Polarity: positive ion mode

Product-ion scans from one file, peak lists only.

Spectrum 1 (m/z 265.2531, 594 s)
ProductMz: 55.054,73.027,77.037,81.074,84.080,95.086,97.066,97.101,105.070,120.081,123.117,131.951,135.122,137.061,163.152,165.160,219.173
Abundance: 0.41,1.00,0.43,0.55,0.42,0.33,0.37,0.35,0.44,0.75,0.45,0.52,0.39,0.41,0.36,0.59,0.43

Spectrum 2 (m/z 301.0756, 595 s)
ProductMz: 83.051,153.029,183.124,203.037,242.281,258.051,259.244,286.048
Abundance: 0.69,0.62,0.65,0.87,0.91,1.00,0.71,0.90

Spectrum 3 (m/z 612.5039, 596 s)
ProductMz: 584.473,585.476,612.504
Abundance: 1.00,0.34,0.44

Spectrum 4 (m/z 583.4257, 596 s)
ProductMz: 98.962,100.077,103.956,105.954,115.964,139.988,141.984,143.960,144.983,146.981,170.096,171.150,213.146,243.884,279.094,280.097,282.278,338.342,354.284,359.240,382.316,429.373,430.379,431.384,447.385,570.509,571.512,583.426
Abundance: 0.24,0.33,0.65,0.34,0.24,0.35,0.14,0.24,0.83,0.38,0.22,0.22,0.33,0.22,0.83,0.16,0.22,0.25,0.32,0.47,0.50,0.87,1.00,0.38,0.15,0.49,0.19,0.44

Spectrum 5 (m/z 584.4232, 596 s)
ProductMz: 584.423
Abundance: 1.00

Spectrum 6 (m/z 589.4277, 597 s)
ProductMz: 98.962,100.076,103.956,105.954,115.964,139.988,141.984,143.960,144.983,146.981,170.097,171.149,213.147,243.885,279.094,280.097,282.279,338.341,354.285,354.339,359.240,382.316,395.367,540.446,545.404,568.478,584.473,589.428
Abundance: 0.21,0.32,0.69,0.36,0.21,0.28,0.14,0.21,0.92,0.44,0.23,0.26,0.36,0.28,1.00,0.20,0.22,0.19,0.45,0.15,0.60,0.62,0.26,0.29,0.15,0.15,0.43,0.23

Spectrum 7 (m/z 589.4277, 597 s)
ProductMz: 71.014,83.086,85.107,87.046,93.069,95.090,100.115,109.103,121.108,131.090,157.992,226.131,261.221,326.985,589.425
Abundance: 0.01,0.01,0.02,0.01,0.02,0.03,0.01,0.01,0.01,0.01,0.02,0.01,0.01,0.01,1.00

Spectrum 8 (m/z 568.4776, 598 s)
ProductMz: 540.446,545.402,568.478
Abundance: 1.00,0.64,0.55

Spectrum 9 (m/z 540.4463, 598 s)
ProductMz: 540.446
Abundance: 1.00

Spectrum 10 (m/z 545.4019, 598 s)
ProductMz: 540.446,545.402
Abundance: 1.00,0.64

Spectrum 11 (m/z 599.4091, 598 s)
ProductMz: 98.962,100.076,103.956,105.954,115.965,139.989,143.960,144.983,146.981,171.150,213.147,243.884,279.094,338.342,354.285,359.241,382.316,429.373,430.379,431.385,540.446,545.402,568.477,570.509,571.511,583.414,584.420,599.409
Abundance: 0.15,0.21,0.43,0.23,0.15,0.21,0.14,0.58,0.27,0.15,0.24,0.16,0.53,0.18,0.21,0.33,0.34,0.55,0.59,0.22,0.28,0.19,0.15,1.00,0.39,0.19,0.19,0.45

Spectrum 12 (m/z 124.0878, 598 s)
ProductMz: 98.962,99.970,100.076,100.958,103.956,105.954,115.965,117.960,118.087,124.088
Abundance: 0.19,0.07,0.27,0.07,1.00,0.45,0.15,0.07,0.10,0.10

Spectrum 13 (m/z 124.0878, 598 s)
ProductMz: 57.033
Abundance: 1.00

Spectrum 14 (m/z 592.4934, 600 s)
ProductMz: 100.077,103.957,105.955,143.960,144.983,146.981,213.147,270.280,279.094,282.137,338.342,354.285,359.241,382.316,429.373,430.378,496.422,501.376,524.451,540.447,545.402,563.265,564.270,568.477,570.510,571.511,572.515,584.471
Abundance: 0.09,0.31,0.14,0.07,0.36,0.17,0.10,0.30,0.18,0.13,0.08,0.11,0.17,0.22,0.15,0.17,0.11,0.11,0.13,0.12,0.08,0.29,0.11,0.09,1.00,0.39,0.08,0.09

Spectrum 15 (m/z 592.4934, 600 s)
ProductMz: 79.054,81.072,83.091,93.070,95.087,107.083,111.121,119.096,146.108,148.117,313.272,325.122,335.255,431.189,503.228,533.263,592.491
Abundance: 0.09,0.08,0.06,0.14,0.19,0.10,0.06,0.10,0.07,0.06,0.15,0.06,0.06,0.08,0.05,0.07,1.00
